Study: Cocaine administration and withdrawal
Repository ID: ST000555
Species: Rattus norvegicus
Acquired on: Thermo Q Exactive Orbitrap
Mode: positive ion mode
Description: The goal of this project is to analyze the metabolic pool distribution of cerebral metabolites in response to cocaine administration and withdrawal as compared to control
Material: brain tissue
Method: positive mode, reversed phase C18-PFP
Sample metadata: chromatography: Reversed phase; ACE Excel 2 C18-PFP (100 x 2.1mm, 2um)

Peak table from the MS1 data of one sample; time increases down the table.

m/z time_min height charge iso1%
345.1 4.93 5.1e4 - -
454.1 4.93 3.4e4 - -
253.1 4.94 7.5e4 - -
375.0 4.94 7.1e4 - -
346.0 4.94 4.3e4 - -
310.3 4.94 4.3e4 - -
405.3 4.94 4.2e4 - -
326.4 4.94 3.3e4 - -
270.1 4.94 1.2e5 - -
415.3 4.94 6.7e4 1 43
374.2 4.94 4.7e4 - -
376.1 4.94 3.6e4 - -
113.2 4.95 3.5e4 - -
244.0 4.96 9.6e4 - -
489.3 4.97 3.3e4 - -
272.1 4.97 7.4e4 - -
505.6 4.97 6.7e4 1 37
164.9 4.99 1.5e5 - -
500.3 4.99 3.9e4 1 44
196.9 4.99 1.1e5 - -
467.4 4.99 9.7e4 - -
201.0 4.99 9.3e4 - -
451.2 4.99 7.1e4 1 46
350.2 4.99 5.4e4 - -
238.0 4.99 4.9e4 - -
498.2 5.00 9.2e4 1 41
248.1 5.00 8.2e4 - -
231.2 5.00 6.6e4 - -
473.4 5.00 5.1e4 1 49
497.5 5.00 3.8e4 - -
394.2 5.00 3.4e4 - -
343.3 5.01 5.6e4 - -
338.2 5.01 5.2e4 - -
274.2 5.01 4.7e4 - -
250.1 5.01 4.7e4 - -
304.2 5.02 6.9e4 - -
263.9 5.03 1.1e5 - -
269.1 5.03 6.2e4 - -
287.2 5.03 3.5e4 - -
232.1 5.04 1.3e5 - -
326.4 5.04 1.0e5 - -
215.2 5.04 7.8e4 - -
254.1 5.04 8.6e4 - -
340.4 5.04 6.6e4 - -
298.3 5.04 5.2e4 - -
221.2 5.04 5.1e4 - -
237.2 5.04 4.7e4 - -
259.1 5.04 3.7e4 - -
329.1 5.04 3.3e4 - -
258.0 5.05 1.0e5 - -
294.2 5.05 7.8e4 - -
299.3 5.05 6.9e4 - -
332.2 5.05 6.4e4 - -
241.1 5.05 5.0e4 - -
286.2 5.05 5.0e4 - -
233.2 5.05 4.8e4 - -
337.2 5.05 3.5e4 - -
195.1 5.06 7.8e4 - -
398.3 5.06 3.5e4 - -
271.2 5.06 8.2e4 - -
447.2 5.06 4.9e4 - -
366.4 5.06 4.0e4 - -
335.2 5.07 1.3e5 1 27
599.0 5.07 4.0e4 - -
239.2 5.08 1.1e5 - -
95.9 5.08 6.1e4 - -
222.2 5.08 4.9e4 - -
558.3 5.08 4.7e4 - -
86.5 5.08 4.0e4 - -
563.6 5.08 3.2e4 - -
339.3 5.09 8.7e4 - -
105.1 5.09 5.8e4 - -
389.2 5.09 4.5e4 - -
519.8 5.09 9.3e4 - -
483.2 5.09 3.3e4 - -
368.4 5.10 1.0e5 - -
326.3 5.10 6.9e4 - -
369.4 5.10 4.4e4 - -
503.2 5.10 3.3e4 - -
554.1 5.10 3.1e4 - -
539.5 5.11 7.8e4 - -
454.2 5.11 6.9e4 1 46
302.1 5.11 6.0e4 - -
520.8 5.11 5.5e4 - -
525.3 5.11 4.7e4 - -
519.2 5.11 4.7e4 - -
459.3 5.11 3.5e4 - -
556.9 5.11 3.3e4 - -
521.9 5.11 3.3e4 - -
426.4 5.12 1.5e5 1 38
244.2 5.12 1.1e5 - -
570.2 5.12 9.4e4 1 59
325.2 5.12 9.4e4 - -
545.5 5.12 4.4e4 - -
523.2 5.12 4.3e4 - -
521.2 5.12 3.4e4 - -
341.4 5.12 7.2e4 - -
537.7 5.12 3.2e4 - -
276.1 5.13 5.0e4 - -
430.3 5.13 4.7e4 - -
388.2 5.13 4.7e4 - -
305.3 5.13 3.7e4 - -
425.8 5.13 3.3e4 - -
538.2 5.13 3.3e4 - -
251.2 5.14 1.1e5 - -
216.2 5.14 6.3e4 - -
164.3 5.14 5.1e4 - -
328.4 5.14 4.7e4 - -
252.3 5.14 3.8e4 - -
277.1 5.14 8.7e4 - -
243.2 5.14 7.9e4 - -
542.3 5.14 4.3e4 1 50
617.3 5.14 3.9e4 - -
616.3 5.14 3.2e4 - -
351.2 5.15 3.7e4 - -
344.0 5.16 1.3e5 - -
428.4 5.16 1.2e5 1 33
259.4 5.16 1.1e5 - -
327.2 5.16 9.8e4 - -
236.2 5.16 8.2e4 - -
225.2 5.16 7.7e4 - -
265.2 5.16 7.5e4 - -
242.3 5.16 4.9e4 - -
589.7 5.16 4.4e4 1 50
905.8 5.16 3.5e4 - -
591.0 5.16 3.2e4 1 55
383.0 5.16 1.2e5 1 38
669.2 5.16 8.7e4 - -
455.9 5.16 7.8e4 - -
377.3 5.16 7.8e4 - -
668.4 5.16 6.5e4 - -
345.3 5.16 5.8e4 - -
322.3 5.16 5.4e4 - -
598.1 5.17 4.9e4 - -
413.2 5.17 4.6e4 - -
420.2 5.17 4.0e4 - -
466.3 5.18 7.3e4 - -
468.4 5.18 5.2e4 - -
213.2 5.18 5.0e4 - -
574.2 5.18 4.9e4 - -
382.2 5.18 4.5e4 - -
298.2 5.18 4.1e4 - -
471.4 5.18 3.5e4 - -
486.3 5.18 3.4e4 - -
508.4 5.18 3.3e4 - -
320.0 5.18 1.1e5 1 30
297.2 5.18 9.2e4 - -
343.2 5.18 6.6e4 - -
296.1 5.18 6.5e4 - -
294.1 5.19 8.8e4 - -
650.8 5.19 5.4e4 - -
612.3 5.20 1.3e5 1 49
642.2 5.20 9.0e4 1 47
431.4 5.20 7.2e4 1 38
610.3 5.20 4.1e4 - -
611.7 5.20 4.0e4 - -
373.2 5.20 3.6e4 - -
495.6 5.20 3.5e4 - -
456.5 5.21 8.7e4 1 48
249.2 5.21 7.1e4 - -
391.2 5.21 4.1e4 - -
551.2 5.21 3.4e4 - -
508.8 5.21 3.3e4 - -
193.2 5.22 3.2e4 - -
319.3 5.23 6.1e4 - -
423.2 5.23 5.7e4 - -
365.2 5.23 5.6e4 - -
590.2 5.23 3.7e4 - -
882.0 5.23 3.3e4 - -
332.0 5.24 1.5e5 - -
245.0 5.24 7.1e4 - -
267.2 5.24 5.7e4 - -
259.1 5.24 3.9e4 - -
439.3 5.24 3.3e4 - -
658.2 5.24 3.3e4 - -
523.3 5.24 3.2e4 - -
262.0 5.25 1.5e5 - -
268.3 5.25 6.3e4 - -
278.2 5.25 5.0e4 - -
289.1 5.26 1.3e5 - -
461.4 5.26 7.9e4 - -
450.0 5.26 5.9e4 - -
429.2 5.26 5.2e4 - -
445.4 5.26 5.2e4 - -
463.3 5.26 4.5e4 - -
476.1 5.26 3.5e4 - -
905.6 5.27 4.4e4 - -
422.2 5.27 4.3e4 - -
392.3 5.27 4.2e4 - -
406.2 5.27 3.4e4 - -
301.3 5.27 1.2e5 - -
299.2 5.27 8.8e4 - -
271.4 5.27 8.2e4 - -
149.1 5.27 6.3e4 - -
219.2 5.27 5.3e4 - -
784.0 5.27 3.6e4 - -
582.5 5.27 3.3e4 - -
272.0 5.28 1.3e5 - -
255.1 5.28 6.9e4 - -
191.2 5.28 5.1e4 - -
